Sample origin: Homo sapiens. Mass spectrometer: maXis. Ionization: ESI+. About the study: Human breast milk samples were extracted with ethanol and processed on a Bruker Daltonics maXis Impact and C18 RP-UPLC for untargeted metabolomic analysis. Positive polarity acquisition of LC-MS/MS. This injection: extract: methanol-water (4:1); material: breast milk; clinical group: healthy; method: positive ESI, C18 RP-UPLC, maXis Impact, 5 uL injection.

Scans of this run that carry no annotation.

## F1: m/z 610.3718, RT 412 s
mz = [556.3431,136.0746,557.3402,290.0789,234.0520,154.0857,216.0437,292.2946,362.0780,327.2888,172.0982,137.0761,110.0570,468.1204,290.2183,84.0525,310.2998,558.3632,232.0397,411.0418,431.1137,539.3248,446.3191,173.1017,468.2794,538.3281,100.0741,495.6925]
intensity = [100,76,50,40,38,36,28,19,12,11,10,9,8,8,7,7,7,7,7,6,6,6,6,6,6,6,6,6]

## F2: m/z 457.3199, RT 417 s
mz = [275.1529,293.1642,257.1417,239.1322,276.1570,277.1839,294.1665,311.1770,258.1472]
intensity = [100,35,26,16,11,10,5,4,4]

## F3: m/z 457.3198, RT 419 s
mz = [275.1530,293.1630,257.1415,239.1319,276.1547,277.1844,294.1664,311.1710,258.1493,240.1335]
intensity = [100,41,23,15,11,7,5,4,4,3]

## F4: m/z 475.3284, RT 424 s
mz = [275.1518,293.1631,257.1434,239.1298,276.1553,431.2516,377.0791,258.1392,457.3330,294.1560,311.1785,264.7911,281.9046,439.3182,291.1238,282.2760,285.1826,392.1953,434.1997,178.9606,256.1046,284.9688,341.2360,331.1069,381.7711,389.2112,405.0998,357.2427]
intensity = [100,43,34,15,15,8,6,5,5,5,4,4,4,4,4,4,4,4,4,4,3,3,3,3,3,3,3,3]

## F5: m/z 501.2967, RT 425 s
mz = [461.2643,341.3033,477.2302,495.2399,308.9450,443.2502,195.0022,459.2227,326.9550,190.9616,290.9329,462.2691,496.2381,364.9724,478.2283,210.9674,381.2967,421.2055,228.9788,270.9268,342.3068,246.9901,154.9400,382.9799,192.9646,146.0029,172.9527,346.9608]
intensity = [100,60,31,22,17,16,12,12,9,8,7,7,7,7,7,7,6,6,6,6,5,5,5,5,5,4,4,4]

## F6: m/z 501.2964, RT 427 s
mz = [461.2648,341.3049,477.2299,495.2385,308.9453,290.9360,228.9801,190.9596,443.2538,478.2235,364.9738,421.1958,326.9522,192.9558,342.3053,460.2225,459.2164,496.2455,462.2661,195.0032,381.2979,346.9692,123.1209,267.2691]
intensity = [100,52,32,25,20,13,10,9,9,9,8,8,7,7,7,7,6,6,5,5,4,4,4,3]

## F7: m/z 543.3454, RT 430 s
mz = [487.2809,341.3041,104.1075,146.9813,184.0746,506.3592,488.2784,477.2302,341.2371,496.2432,513.8240]
intensity = [100,30,16,14,10,10,10,5,5,4,4]

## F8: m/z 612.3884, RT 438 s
mz = [136.0753,558.3566,234.0503,172.0967,154.0882,290.0781,559.3605,216.0411,540.3438,235.0578,560.3689,190.1071,104.1089,98.0611,181.0243,109.0630,291.0803,295.3188,302.1660,387.1041,427.2708,91.0560,461.2322,172.9587,294.3135,465.2385,483.8611,262.9355]
intensity = [100,87,68,67,40,33,29,22,17,15,15,14,13,12,11,11,11,11,10,9,9,8,8,8,8,8,8,7]

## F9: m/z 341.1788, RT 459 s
mz = [341.1773,283.2592,201.0411,251.1018,183.0394,202.0514,151.0040,277.0959,123.0125,285.1143,146.9963,196.0750,165.0219,149.0161,203.1872,159.0411,112.9930,122.0584,132.9957,272.2201,129.0745,245.0759,229.0713,284.2825,322.1838,207.0602,159.0001,177.0247]
intensity = [100,12,7,6,6,5,5,4,4,4,4,4,4,3,3,3,3,3,3,3,3,3,3,3,3,3,3,3]

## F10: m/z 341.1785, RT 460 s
mz = [341.1792,283.2621,201.0415,241.0839,105.0020,205.0532,211.0591,223.0607,189.0273,177.0690,321.1690,321.2045,251.0990,285.1188,209.0712,173.0544,269.1018,158.0166,128.9904,244.0602,151.1512,151.0085,220.0194,326.1957,335.1672,301.1057,111.9824,219.0569]
intensity = [100,15,14,12,11,11,10,9,9,8,8,8,7,7,7,7,6,6,6,6,6,6,6,6,6,5,5,5]

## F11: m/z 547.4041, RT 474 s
mz = [329.1989,311.1901,293.1790,312.1929,294.1817,330.2023,313.1858,329.2424,91.0557,365.1037,487.2888,90.9767,367.1826,311.8133,311.2825,134.9997,208.0676,332.1066,240.0986,530.1294,297.0422,347.3100,545.3766]
intensity = [100,74,28,17,13,12,7,7,5,5,4,4,4,4,3,3,3,3,3,3,3,3,3]

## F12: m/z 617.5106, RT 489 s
mz = [617.5108,335.1650,540.0041,337.1722,476.0017,339.2864,313.2848,353.1797,225.0419,334.1628,335.2671,333.1542,331.9518,539.0079,355.1909,369.2085,184.0692,311.3039,205.0196,184.1145,352.1664,494.0098,379.2188,336.1789,354.1804,239.0599,213.0391,337.1032]
intensity = [100,37,34,19,13,10,10,10,9,8,8,8,8,8,8,7,7,7,7,7,7,7,7,6,6,6,6,6]

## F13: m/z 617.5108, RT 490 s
mz = [617.5093,335.1671,337.1661,540.0102,558.0164,353.1808,334.1706,455.9842,339.1618,184.0721,333.1498,203.0234,397.9469,335.1236,239.0499,247.0977,229.9828,241.0556,477.9780,352.1763,313.2767,250.2585,134.9851,219.0620,173.1343,282.2748,339.2927,213.0626]
intensity = [100,64,33,28,16,15,15,14,14,10,9,8,8,8,8,7,7,7,6,6,6,6,6,6,6,6,6,6]

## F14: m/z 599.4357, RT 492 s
mz = [337.2044,319.1941,338.2096,355.2151,320.1963,339.2155,356.2192,321.2263,337.3129]
intensity = [100,41,25,18,11,8,7,4,4]

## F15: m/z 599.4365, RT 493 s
mz = [337.2048,319.1953,355.2184,338.2096,320.2029,321.2290,356.2207,339.2101]
intensity = [100,26,19,10,7,5,5,4]

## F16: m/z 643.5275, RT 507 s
mz = [184.0731,643.5301,339.2856,235.0947,341.2597,219.0313,140.0013,313.2772,385.2362]
intensity = [100,32,8,4,4,4,4,4,3]

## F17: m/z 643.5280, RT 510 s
mz = [184.0735,643.5265,339.2939,641.0616,366.3839,386.1999,302.0566,185.0881,195.1112,140.9882,627.0461,115.9557,571.5630,184.8864,297.2512,625.1689,531.2499,418.9928,217.0390,448.4172,405.2119,275.1849,407.1877]
intensity = [100,46,9,7,6,6,6,6,6,5,5,5,5,5,5,5,4,4,4,4,4,4,4]

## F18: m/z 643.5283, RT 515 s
mz = [643.5265,184.0758,339.2892,357.2316,124.9994,641.9371,339.2193,641.4240,355.2795,203.0204,322.1930,109.0274,361.2771,433.3304,158.9961,211.2048,421.8252,217.0818,299.1974,600.2245]
intensity = [100,21,14,7,6,5,4,4,4,3,3,3,3,3,3,3,3,2,2,2]

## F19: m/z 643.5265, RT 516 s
mz = [643.5289,184.0749,641.9410,339.2884,641.4396,339.2220,305.2404,361.1826,359.2463,509.3618,606.2385,306.9838,545.4158,283.2596,604.3876]
intensity = [100,38,18,15,14,7,5,4,4,4,4,4,4,4,4]

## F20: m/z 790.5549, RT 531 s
mz = [184.0739,603.5356,185.0774,604.5403,605.5528]
intensity = [100,18,13,6,5]

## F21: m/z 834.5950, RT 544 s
mz = [264.2682,184.0728,492.4869,265.2715,651.5383,816.5786,282.2793,185.0757,474.4757,236.2389,493.4885,283.2818,654.6095,283.9968,252.2730,237.2356,603.5291,475.4720,86.0968,778.6288,777.5841,652.5449,652.5931,253.2707,806.1490,771.5046,270.2381,107.0896]
intensity = [100,45,31,19,14,14,12,11,11,9,9,8,8,7,7,7,7,6,6,6,6,5,5,5,5,5,5,4]

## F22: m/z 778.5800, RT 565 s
mz = [184.0734,387.2872,389.3145,146.9814,307.2963,388.2982,390.3120,721.4763,102.0956,283.9975,135.1246,635.5906,778.5861,385.2877,575.4973,357.0701,266.9955,285.0159,86.0956,82.0718,776.4706,294.3146,576.5258,493.4951,775.4795,187.9911,277.2918,288.2906]
intensity = [100,34,29,14,11,11,10,10,9,8,8,7,7,6,6,6,6,6,5,5,5,5,5,5,5,5,5,5]

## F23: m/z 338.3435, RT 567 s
mz = [184.0750,264.2725,88.0769,338.3429,95.0893,165.0973,247.2431,166.0641,158.1581,185.0813,261.2671,290.8549,265.2711,218.8708,182.0549,143.0079]
intensity = [100,80,37,29,25,25,24,23,22,21,21,20,19,18,17,17]

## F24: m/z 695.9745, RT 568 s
mz = [262.2539,514.4589,263.2545,500.4838,280.2654,475.2846,250.2583,639.4423,359.2102,591.3652,175.1335,680.5474,502.4933,518.4917,638.4517,476.2992,681.5623,257.2614,184.0741,417.2427,258.1696,501.4884,515.4702,203.1275,87.0385,171.0514,647.4323,281.2674]
intensity = [100,39,16,14,11,11,11,11,10,10,10,10,9,8,8,7,7,6,6,5,5,5,5,5,5,5,4,4]

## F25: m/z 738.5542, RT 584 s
mz = [601.5226,738.5510,184.0733,597.4841,151.1503,736.4407,87.0440,109.1035,95.0883,361.2889,735.4680,603.5502,121.1006,171.1207,180.1492,293.2778,339.2942,163.1554,125.0941]
intensity = [100,62,40,9,5,4,4,4,4,4,4,4,4,3,3,3,3,3,3]

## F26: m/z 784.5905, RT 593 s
mz = [184.0738,185.0764,649.4175,475.2877,417.2465,117.0926,784.5789,765.4960,476.3075,532.3228,534.3274,173.1119,589.3450,762.5270,200.1224,395.2549]
intensity = [100,9,9,6,6,6,5,5,4,4,4,4,4,3,3,3]

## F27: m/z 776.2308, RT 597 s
mz = [355.0719,299.0616,359.0308,429.0916,356.0703,223.0653,167.0550,371.1025,357.0677,360.0282,372.1006,285.0091,374.0812,300.0654,297.0899,430.0826,225.0391,268.9827,415.0377,445.1189,341.0179,361.0330,227.0229,504.1257,373.1040,281.0491,431.0870,269.9725]
intensity = [100,71,59,58,54,43,43,40,31,31,24,22,22,21,20,19,18,17,16,15,15,13,13,12,11,11,11,10]

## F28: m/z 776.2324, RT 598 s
mz = [355.0731,359.0284,299.0634,285.0140,356.0706,429.0862,223.0638,371.1036,225.0558,167.0523,184.0751,360.0288,357.0672,281.0510,341.0224,445.1200,430.0927,300.0669,297.0864,387.2934,239.0945,503.1043,373.0787,286.0040,301.0705,342.0159,372.1029,224.0668]
intensity = [100,63,57,36,36,29,28,28,26,26,26,18,16,16,16,15,15,15,12,12,11,9,9,9,8,8,8,7]

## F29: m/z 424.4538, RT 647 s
mz = [424.4530,200.2004,228.2294,229.2313,258.9854,256.2628,267.1675,327.3396,177.1647,237.0288,194.1947,187.1495,390.2206,210.0424,199.0605,211.1183,149.0980,312.3176,111.0812,211.0243]
intensity = [100,23,5,4,4,4,3,3,3,3,3,3,3,3,3,3,3,3,3,3]
